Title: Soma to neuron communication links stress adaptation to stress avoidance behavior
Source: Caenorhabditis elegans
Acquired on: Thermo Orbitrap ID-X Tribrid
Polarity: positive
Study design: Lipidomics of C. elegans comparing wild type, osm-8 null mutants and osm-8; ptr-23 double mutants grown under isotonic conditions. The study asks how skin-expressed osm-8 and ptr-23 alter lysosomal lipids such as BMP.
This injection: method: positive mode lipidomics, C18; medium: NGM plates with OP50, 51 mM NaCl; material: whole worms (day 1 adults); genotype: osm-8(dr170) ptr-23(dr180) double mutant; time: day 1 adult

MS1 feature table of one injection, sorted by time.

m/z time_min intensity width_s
522.3812 3.26 2.2e5 8
633.3828 3.26 1.8e5 9
332.8716 3.26 1.8e5 11
1057.7910 3.28 1.5e6 6
1050.7472 3.28 1.4e6 6
587.4525 3.28 6.4e5 8
594.3763 3.28 6.2e5 15
734.4591 3.28 4.3e5 11
377.3261 3.28 3.5e5 24
550.3749 3.28 3.5e5 9
360.3624 3.28 3.4e5 8
872.5055 3.28 3.4e5 34
580.4081 3.28 3.3e5 6
696.4234 3.28 3.3e5 21
758.4597 3.31 5.6e5 12
394.3526 3.31 5.2e5 24
659.4113 3.31 3.8e5 18
269.1385 3.31 1.9e5 29
652.4187 3.31 1.8e5 9
513.3313 3.31 1.5e5 6
414.3577 3.34 1.3e6 9
786.5034 3.34 9.1e5 9
648.3868 3.34 5.6e5 15
651.4068 3.34 1.6e5 23
624.3870 3.36 8.4e5 11
708.4443 3.36 7.1e5 11
688.4182 3.36 3.4e5 14
770.4600 3.36 2.9e5 21
393.7551 3.36 2.4e5 11
452.3732 3.36 2.2e5 8
323.2945 3.36 2.1e5 46
642.3747 3.39 3.4e5 17
393.3363 3.39 3.0e5 24
286.2741 3.39 2.4e5 12
311.1854 3.39 1.9e5 114
289.2737 3.41 2.7e5 15
748.4382 3.41 1.9e5 50
658.4078 3.44 9.0e5 20
702.4339 3.44 8.0e5 12
350.3264 3.44 3.9e5 14
714.4341 3.44 3.4e5 14
486.3457 3.44 3.3e5 9
848.5084 3.44 3.3e5 23
920.5487 3.44 2.1e5 43
345.1908 3.44 1.5e5 141
439.3029 3.46 1.8e6 11
462.3789 3.46 1.1e6 9
678.4333 3.46 6.6e5 6
333.3000 3.46 4.3e5 20
918.5336 3.46 3.8e5 41
265.2525 3.46 3.1e5 9
531.6607 3.46 2.7e5 14
718.4659 3.46 2.6e5 11
310.2741 3.46 2.6e5 6
816.4813 3.46 2.5e5 24
378.3576 3.46 2.2e5 12
367.2842 3.46 2.2e5 8
410.3629 3.46 2.1e5 21
936.5433 3.46 2.0e5 46
592.3602 3.46 1.9e5 15
376.1967 3.46 1.7e5 237
460.3632 3.46 1.5e5 32
369.2269 3.46 1.5e5 141
506.3236 3.49 1.1e6 6
434.3475 3.49 7.9e5 9
884.5282 3.49 6.8e5 40
425.7748 3.49 5.6e5 8
324.2897 3.49 4.6e5 8
746.9794 3.49 4.1e5 18
934.5284 3.49 3.5e5 37
636.3870 3.49 3.5e5 11
740.4735 3.49 3.1e5 8
475.3739 3.49 2.4e5 9
858.5113 3.49 2.2e5 34
563.3457 3.49 2.2e5 11
739.9716 3.49 1.9e5 29
616.3598 3.49 1.9e5 9
909.5316 3.49 1.7e5 76
778.4494 3.49 1.6e5 8
548.3710 3.51 1.6e6 6
716.4498 3.51 9.0e5 11
655.3983 3.51 6.4e5 6
710.4389 3.51 5.5e5 18
872.5287 3.51 4.0e5 33
662.9076 3.51 2.8e5 12
889.5276 3.51 2.6e5 41
650.4412 3.51 2.4e5 8
748.4550 3.51 2.3e5 15
911.5467 3.51 1.8e5 29
1323.8042 3.51 1.7e5 14
279.2319 3.51 1.6e5 18
589.3272 3.54 1.3e6 9
439.3894 3.54 1.1e6 6
772.4549 3.54 2.8e5 8
844.4970 3.54 2.6e5 33
415.3203 3.54 2.6e5 6
531.9952 3.54 2.5e5 18
919.5369 3.54 2.1e5 41
446.3115 3.54 1.7e5 55
702.5357 3.54 1.6e5 49
760.4752 3.54 1.6e5 6
826.4866 3.54 1.5e5 37
892.5325 3.56 1.0e6 42
618.3781 3.56 8.6e5 9
796.9873 3.56 7.4e5 12
352.3210 3.56 6.2e5 9
337.2737 3.56 4.0e5 18
867.5209 3.56 3.3e5 38
708.4445 3.56 3.2e5 9
786.4703 3.56 2.8e5 6
446.3475 3.56 2.5e5 9
335.2944 3.56 2.5e5 21
881.5597 3.56 2.4e5 17
658.5099 3.56 2.4e5 47
397.3100 3.56 2.3e5 6
275.2581 3.56 2.0e5 9
802.4863 3.56 2.0e5 29
724.4378 3.56 1.7e5 6
398.3629 3.56 1.7e5 18
638.4029 3.56 1.6e5 14
650.4030 3.59 1.3e6 8
608.3924 3.59 1.1e6 12
712.4146 3.59 7.8e5 9
900.5230 3.59 4.9e5 64
746.4602 3.59 4.1e5 11
842.5173 3.59 3.9e5 39
888.5234 3.59 3.7e5 36
926.5384 3.59 3.5e5 40
666.4354 3.59 3.4e5 12
908.5282 3.59 3.3e5 58
1423.8210 3.59 3.3e5 8
614.4839 3.59 3.2e5 49
910.5435 3.59 3.0e5 29
810.4919 3.59 2.5e5 35
882.5128 3.59 2.5e5 88
832.0545 3.59 2.4e5 17
426.3942 3.59 2.2e5 38
870.5130 3.59 2.1e5 50
527.4347 3.59 1.8e5 47
754.4655 3.59 1.8e5 9
664.4195 3.61 1.2e6 9
748.4752 3.61 4.4e5 11
885.5316 3.61 4.2e5 33
924.5225 3.61 3.5e5 120
854.5184 3.61 3.3e5 24
846.5130 3.61 3.1e5 26
824.5073 3.61 2.5e5 39
407.3520 3.61 2.4e5 11
552.3289 3.61 2.3e5 14
465.3129 3.61 1.9e5 9
852.5016 3.61 1.8e5 17
337.3100 3.61 1.8e5 17
836.5077 3.61 1.7e5 29
311.2582 3.61 1.7e5 17
447.3104 3.64 6.5e5 9
604.3609 3.64 6.4e5 9
724.4551 3.64 6.3e5 9
580.3605 3.64 2.3e5 11
788.4706 3.64 1.8e5 32
483.6467 3.66 1.8e6 9
540.0289 3.66 1.6e6 17
690.4339 3.66 1.5e6 9
563.6985 3.66 1.4e6 5
844.5404 3.66 1.3e6 8
902.5386 3.66 1.2e6 33
874.5223 3.66 1.1e6 21
894.5486 3.66 8.4e5 41
619.7462 3.66 6.3e5 11
526.4313 3.66 6.0e5 32
929.1156 3.66 5.6e5 8
570.4577 3.66 4.5e5 38
465.0616 3.66 2.8e5 12
860.5279 3.66 2.6e5 29
928.5541 3.66 2.5e5 33
862.5055 3.66 2.3e5 67
397.3311 3.66 1.8e5 73
950.5594 3.66 1.7e5 14
790.4862 3.66 1.7e5 21
774.4909 3.66 1.7e5 21
930.5367 3.66 1.6e5 11
456.4047 3.66 1.5e5 106
726.4708 3.69 9.1e5 14
636.4249 3.69 3.7e5 14
362.9868 3.69 3.6e5 12
363.2376 3.69 2.8e5 12
726.9724 3.69 2.4e5 9
948.5440 3.69 2.4e5 29
706.4288 3.69 2.1e5 32
604.4002 3.69 2.1e5 14
868.5332 3.72 1.5e6 44
850.5228 3.72 1.0e6 18
886.5439 3.72 9.3e5 41
866.5175 3.72 6.8e5 38
812.5074 3.72 6.5e5 26
772.4758 3.72 4.2e5 18
932.5489 3.72 3.4e5 21
784.4755 3.72 2.5e5 30
381.3362 3.72 2.4e5 38
744.4805 3.72 2.3e5 32
405.5244 3.72 2.3e5 9
742.4655 3.72 2.1e5 30
438.3938 3.72 2.0e5 29
912.5586 3.72 1.8e5 36
731.4689 3.72 1.5e5 6
459.3316 3.74 1.8e6 8
381.2999 3.74 1.6e6 8
481.3134 3.74 1.6e6 6
695.3582 3.74 1.5e6 9
890.5164 3.74 1.0e6 29
251.2369 3.74 8.8e5 12
351.2894 3.74 8.6e5 15
312.2897 3.74 6.6e5 8
903.5422 3.74 5.8e5 38
710.3947 3.74 5.8e5 8
904.5540 3.74 5.5e5 53
517.3846 3.74 5.4e5 6
399.3101 3.74 4.1e5 9
754.4205 3.74 3.4e5 6
917.5581 3.74 3.4e5 32
502.3736 3.74 3.1e5 11
756.4809 3.74 2.9e5 20
736.4556 3.74 2.7e5 21
856.5113 3.74 2.5e5 20
708.4212 3.74 2.2e5 9
1043.1152 3.74 2.2e5 6
546.4365 3.74 2.2e5 8
423.3832 3.74 2.1e5 53
860.4905 3.74 1.8e5 61
368.3160 3.74 1.7e5 14
864.5227 3.74 1.6e5 27
622.4091 3.77 6.9e5 8
736.4758 3.77 6.1e5 8
828.5025 3.77 4.0e5 30
396.3471 3.77 3.7e5 12
353.3049 3.77 3.6e5 12
881.5599 3.77 3.4e5 12
914.5382 3.77 2.5e5 26
566.3449 3.77 2.3e5 15
588.3773 3.77 2.1e5 11
934.5634 3.77 2.1e5 20
558.3529 3.79 1.1e6 6
315.2529 3.79 1.0e6 6
698.4388 3.79 9.7e5 17
283.2631 3.79 8.3e5 8
638.4027 3.79 8.0e5 6
321.2424 3.79 7.6e5 8
722.4602 3.79 6.1e5 8
492.3683 3.79 4.4e5 8
320.2584 3.79 3.7e5 6
800.4857 3.79 3.1e5 8
469.2923 3.79 2.4e5 6
728.4498 3.79 2.4e5 29
762.4544 3.79 2.2e5 24
901.5628 3.79 2.0e5 39
630.3763 3.79 1.9e5 18
694.4285 3.79 1.9e5 14
806.5173 3.79 1.7e5 20
427.2642 3.82 6.9e5 6
830.5180 3.82 6.9e5 44
338.3417 3.82 6.1e5 8
818.4965 3.82 5.2e5 12
626.3881 3.82 4.2e5 12
592.3603 3.82 4.0e5 11
478.4383 3.82 3.3e5 6
750.4708 3.82 2.6e5 21
656.3905 3.82 2.4e5 18
786.4913 3.82 2.2e5 41
652.4184 3.82 1.8e5 8
732.4810 3.82 1.8e5 20
428.3733 3.84 1.7e6 8
688.4549 3.84 8.6e5 9
644.3920 3.84 6.4e5 12
916.5545 3.84 4.8e5 42
826.5232 3.84 4.4e5 44
415.3206 3.84 3.6e5 5
890.5393 3.84 3.5e5 36
898.5438 3.84 3.3e5 27
706.4662 3.84 2.6e5 14
682.7702 3.84 2.2e5 8
848.5289 3.84 1.9e5 36
712.4547 3.87 1.1e6 17
856.5333 3.87 8.7e5 56
876.5392 3.87 7.9e5 33
704.4496 3.87 7.4e5 11
407.2556 3.87 5.5e5 8
730.4655 3.87 5.2e5 9
354.3367 3.87 4.5e5 9
577.3610 3.87 4.3e5 6
896.5631 3.87 3.9e5 33
370.2542 3.87 3.6e5 6
692.4492 3.87 3.6e5 8
900.5595 3.87 3.4e5 44
519.8272 3.87 3.2e5 6
592.7148 3.87 3.0e5 15
882.0622 3.87 2.9e5 12
788.5071 3.87 2.9e5 15
356.3523 3.87 2.8e5 12
800.5070 3.87 2.7e5 41
874.5445 3.87 2.4e5 33
608.3551 3.87 2.1e5 14
672.5256 3.87 1.9e5 30
906.5699 3.87 1.9e5 52
1023.1494 3.87 1.9e5 9
470.0427 3.87 1.6e5 8
425.2660 3.87 1.6e5 6
660.4235 3.89 1.0e6 17
838.5230 3.89 6.7e5 17
674.4393 3.89 6.6e5 24
888.5609 3.89 4.8e5 49
650.4395 3.89 4.7e5 11
796.9874 3.89 4.7e5 6
626.0535 3.89 4.6e5 12
454.3891 3.89 3.9e5 8
299.2581 3.89 3.0e5 8
628.4994 3.89 2.8e5 36
816.5014 3.89 2.8e5 35
596.4034 3.89 2.2e5 6
862.5436 3.89 1.7e5 46
1069.6817 3.92 7.2e5 8
938.5767 3.92 6.7e5 11
535.3443 3.92 6.2e5 8
794.4969 3.92 4.3e5 20
444.4047 3.92 3.5e5 8
859.5530 3.92 2.8e5 39
890.5740 3.92 2.5e5 30
626.7222 3.92 2.3e5 11
973.1421 3.92 2.1e5 15
531.2741 3.92 1.9e5 17
854.0032 3.94 5.5e5 12
818.5181 3.94 1.8e5 35
536.6672 3.94 1.6e5 8
371.1012 3.94 1.5e5 8
657.7568 3.97 8.3e5 6
828.5387 3.97 7.1e5 49
986.1316 3.97 6.9e5 6
803.9952 3.97 4.1e5 11
584.4733 3.97 3.5e5 35
714.1390 3.97 3.5e5 11
1071.2069 3.97 3.1e5 11
536.1070 3.97 2.6e5 11
256.2635 3.97 2.5e5 76
554.1759 3.97 2.4e5 8
714.8079 3.97 2.3e5 9
569.6712 3.97 2.3e5 14
680.4508 3.97 1.8e5 6
676.4183 3.99 1.0e6 14
714.4715 3.99 8.5e5 17
678.4348 3.99 5.9e5 8
592.3971 3.99 4.0e5 6
832.5122 3.99 2.9e5 11
764.4861 3.99 2.7e5 8
762.4906 3.99 2.6e5 11
622.4082 4.02 7.3e5 9
832.5336 4.02 6.1e5 44
632.3920 4.02 5.2e5 8
858.5495 4.02 4.9e5 42
540.4470 4.02 4.4e5 29
879.5587 4.02 3.2e5 35
326.3054 4.02 2.5e5 6
790.5225 4.02 2.5e5 27
776.5070 4.02 2.4e5 11
882.5484 4.02 2.3e5 35
512.4673 4.02 2.2e5 6
427.3029 4.02 1.8e5 6
854.5540 4.04 1.3e6 50
550.3866 4.04 1.1e6 6
353.3414 4.04 5.4e5 47
726.4704 4.07 1.7e6 9
814.5231 4.07 7.7e5 38
496.4207 4.07 4.7e5 41
715.4744 4.07 3.1e5 17
566.3449 4.07 2.4e5 8
448.3633 4.09 1.8e6 8
559.3952 4.09 1.6e6 6
453.3186 4.09 1.5e6 8
951.1290 4.09 1.5e6 17
331.2057 4.09 1.5e6 8
413.3261 4.09 1.3e6 8
634.4221 4.09 1.3e6 11
501.3423 4.09 8.7e5 8
588.4471 4.09 8.3e5 8
431.3367 4.09 8.2e5 8
1069.6818 4.09 8.0e5 8
441.3211 4.09 7.0e5 8
878.5542 4.09 5.4e5 55
816.5390 4.09 4.7e5 26
434.0322 4.09 4.7e5 8
873.5678 4.09 4.3e5 61
476.3193 4.09 4.1e5 15
544.3845 4.09 3.9e5 8
381.2997 4.09 3.5e5 9
831.5216 4.09 3.2e5 46
476.0681 4.09 3.2e5 14
384.3473 4.09 3.0e5 12
602.4628 4.09 3.0e5 8
770.4965 4.09 2.7e5 21
434.2831 4.09 2.5e5 14
560.4156 4.09 2.3e5 6
440.4097 4.09 2.2e5 23
778.5226 4.09 2.1e5 12
